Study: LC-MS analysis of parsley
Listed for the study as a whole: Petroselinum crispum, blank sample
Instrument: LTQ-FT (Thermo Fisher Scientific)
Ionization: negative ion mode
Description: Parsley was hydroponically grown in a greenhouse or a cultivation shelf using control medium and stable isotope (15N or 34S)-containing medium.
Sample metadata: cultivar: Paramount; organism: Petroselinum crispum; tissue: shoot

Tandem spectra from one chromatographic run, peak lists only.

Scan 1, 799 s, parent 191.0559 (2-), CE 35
peak 58.983 6
peak 60.922 2
peak 68.930 3
peak 70.998 8
peak 84.967 89
peak 87.020 15
peak 93.005 63
peak 98.947 4
peak 108.990 26
peak 111.010 49
peak 112.985 2
peak 114.852 3
peak 126.998 100
peak 129.076 4
peak 153.030 4
peak 154.908 18
peak 171.030 34
peak 173.044 95

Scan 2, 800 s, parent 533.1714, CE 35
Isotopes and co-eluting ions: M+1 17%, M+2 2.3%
peak 191.008 100

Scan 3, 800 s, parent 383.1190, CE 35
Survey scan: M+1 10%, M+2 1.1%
peak 191.050 100

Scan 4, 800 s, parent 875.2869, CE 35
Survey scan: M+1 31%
peak 371.276 100
peak 645.358 84

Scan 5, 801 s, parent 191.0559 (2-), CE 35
peak 58.875 5
peak 60.758 3
peak 66.778 2
peak 71.046 6
peak 73.063 4
peak 84.941 69
peak 86.873 17
peak 92.926 45
peak 96.166 4
peak 98.859 3
peak 108.846 33
peak 111.029 24
peak 115.018 3
peak 127.026 90
peak 128.937 4
peak 136.925 5
peak 143.193 6
peak 153.082 10
peak 154.917 11
peak 170.982 37
peak 173.001 100

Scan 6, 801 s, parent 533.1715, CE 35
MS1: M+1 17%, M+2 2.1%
peak 191.001 100

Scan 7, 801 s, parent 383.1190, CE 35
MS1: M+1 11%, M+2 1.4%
peak 191.031 100

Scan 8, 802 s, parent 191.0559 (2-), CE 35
peak 58.954 7
peak 67.153 3
peak 68.761 2
peak 70.954 3
peak 83.067 2
peak 84.971 80
peak 86.989 27
peak 93.004 43
peak 108.982 20
peak 110.941 38
peak 124.992 3
peak 127.043 100
peak 128.924 6
peak 145.073 5
peak 152.930 5
peak 155.088 7
peak 170.936 18
peak 173.000 93

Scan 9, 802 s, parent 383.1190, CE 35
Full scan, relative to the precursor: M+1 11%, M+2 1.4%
peak 191.062 100
peak 192.104 66

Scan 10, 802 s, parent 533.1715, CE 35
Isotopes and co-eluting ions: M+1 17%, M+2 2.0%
peak 191.005 100

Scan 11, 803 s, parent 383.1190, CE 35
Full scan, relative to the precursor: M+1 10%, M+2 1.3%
peak 190.997 100

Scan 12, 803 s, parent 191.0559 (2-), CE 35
peak 67.130 2
peak 70.986 11
peak 84.937 77
peak 86.942 21
peak 92.972 55
peak 95.560 2
peak 99.099 7
peak 109.042 14
peak 110.932 34
peak 115.025 5
peak 127.007 100
peak 144.785 3
peak 153.112 6
peak 154.824 14
peak 171.044 40
peak 173.032 70

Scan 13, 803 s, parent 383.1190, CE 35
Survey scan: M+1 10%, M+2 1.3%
peak 191.012 100
peak 192.132 78

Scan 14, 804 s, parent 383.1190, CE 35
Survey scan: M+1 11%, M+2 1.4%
peak 191.030 100

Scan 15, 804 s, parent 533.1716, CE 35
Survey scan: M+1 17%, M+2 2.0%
peak 191.014 100

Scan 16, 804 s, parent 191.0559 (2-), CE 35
peak 58.949 5
peak 70.988 5
peak 84.999 75
peak 86.921 14
peak 92.918 31
peak 99.131 4
peak 108.935 21
peak 111.023 30
peak 112.990 3
peak 127.040 100
peak 136.980 3
peak 153.070 7
peak 155.072 4
peak 171.046 38
peak 173.053 73

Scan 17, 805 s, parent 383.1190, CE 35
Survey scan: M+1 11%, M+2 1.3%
peak 191.028 100

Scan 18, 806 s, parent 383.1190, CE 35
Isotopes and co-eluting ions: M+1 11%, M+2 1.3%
peak 191.016 100
peak 192.096 72

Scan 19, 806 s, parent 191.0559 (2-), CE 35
peak 56.947 3
peak 60.945 2
peak 71.041 3
peak 84.900 88
peak 86.893 14
peak 93.042 59
peak 99.160 3
peak 109.019 19
peak 110.969 39
peak 114.923 3
peak 126.942 76
peak 144.311 6
peak 144.954 6
peak 152.911 15
peak 154.987 9
peak 171.002 41
peak 173.083 100

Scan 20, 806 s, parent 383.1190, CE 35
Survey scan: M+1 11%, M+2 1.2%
peak 191.017 100

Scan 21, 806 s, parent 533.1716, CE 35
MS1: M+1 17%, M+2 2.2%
peak 191.086 100

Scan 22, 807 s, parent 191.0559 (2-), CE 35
peak 58.889 2
peak 70.979 10
peak 81.033 4
peak 82.831 8
peak 84.960 99
peak 87.012 17
peak 92.897 64
peak 99.046 3
peak 109.061 22
peak 110.940 29
peak 126.982 99
peak 129.057 2
peak 152.990 8
peak 154.964 14
peak 171.043 41
peak 173.044 100

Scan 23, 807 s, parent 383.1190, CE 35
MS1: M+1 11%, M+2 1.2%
peak 191.014 100
peak 192.067 56

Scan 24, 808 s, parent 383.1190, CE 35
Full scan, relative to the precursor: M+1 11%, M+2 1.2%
peak 191.011 100

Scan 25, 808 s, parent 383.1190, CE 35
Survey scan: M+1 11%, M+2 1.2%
peak 191.024 100
peak 192.077 56

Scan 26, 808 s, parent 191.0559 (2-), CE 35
peak 58.899 5
peak 70.970 4
peak 81.014 3
peak 82.966 2
peak 84.969 79
peak 87.028 15
peak 92.988 63
peak 99.069 3
peak 108.946 21
peak 111.046 29
peak 127.005 100
peak 153.022 7
peak 154.863 13
peak 171.083 23
peak 173.056 79

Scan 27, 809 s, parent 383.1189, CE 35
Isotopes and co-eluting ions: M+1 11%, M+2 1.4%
peak 191.021 100

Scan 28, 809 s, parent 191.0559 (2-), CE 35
peak 58.976 5
peak 71.055 3
peak 81.021 2
peak 84.968 87
peak 87.017 17
peak 92.990 53
peak 98.844 6
peak 109.047 11
peak 110.976 39
peak 126.953 100
peak 136.889 2
peak 153.030 3
peak 154.946 12
peak 171.000 33
peak 173.001 95

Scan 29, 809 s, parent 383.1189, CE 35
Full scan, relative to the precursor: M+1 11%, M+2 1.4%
peak 191.020 100
peak 192.091 31

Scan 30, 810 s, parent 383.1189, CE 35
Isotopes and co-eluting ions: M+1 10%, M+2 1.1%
peak 191.001 100

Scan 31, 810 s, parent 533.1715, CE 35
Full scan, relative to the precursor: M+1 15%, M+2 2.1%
peak 191.006 100

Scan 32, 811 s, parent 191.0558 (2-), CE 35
peak 57.157 2
peak 61.048 4
peak 71.021 9
peak 83.114 3
peak 84.976 83
peak 86.980 11
peak 93.036 39
peak 98.914 7
peak 109.008 14
peak 111.028 37
peak 114.943 5
peak 126.994 100
peak 144.957 6
peak 152.928 3
peak 155.036 7
peak 170.986 20
peak 172.994 88

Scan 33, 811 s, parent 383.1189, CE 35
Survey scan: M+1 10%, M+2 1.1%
peak 191.029 100
peak 192.105 20

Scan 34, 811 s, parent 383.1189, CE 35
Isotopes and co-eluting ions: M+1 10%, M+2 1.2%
peak 191.019 100

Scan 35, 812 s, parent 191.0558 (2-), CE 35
peak 71.049 3
peak 84.900 85
peak 86.926 21
peak 93.007 41
peak 99.008 3
peak 108.981 21
peak 110.915 35
peak 126.910 100
peak 136.915 3
peak 142.845 2
peak 153.059 3
peak 154.979 11
peak 170.950 22
peak 173.023 81

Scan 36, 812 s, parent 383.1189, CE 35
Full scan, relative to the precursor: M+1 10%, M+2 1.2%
peak 191.033 100
peak 191.990 61

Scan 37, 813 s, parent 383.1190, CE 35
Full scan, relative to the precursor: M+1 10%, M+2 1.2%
peak 191.021 100

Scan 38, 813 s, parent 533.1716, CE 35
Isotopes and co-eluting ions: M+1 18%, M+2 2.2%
peak 190.994 100

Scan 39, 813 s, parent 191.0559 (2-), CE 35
peak 58.996 3
peak 71.037 2
peak 84.965 65
peak 86.967 9
peak 92.897 47
peak 109.008 18
peak 110.995 29
peak 114.995 5
peak 126.915 100
peak 153.031 4
peak 155.082 6
peak 170.979 24
peak 173.028 73

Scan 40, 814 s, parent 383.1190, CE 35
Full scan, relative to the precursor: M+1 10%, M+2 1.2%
peak 190.992 100
peak 192.003 96
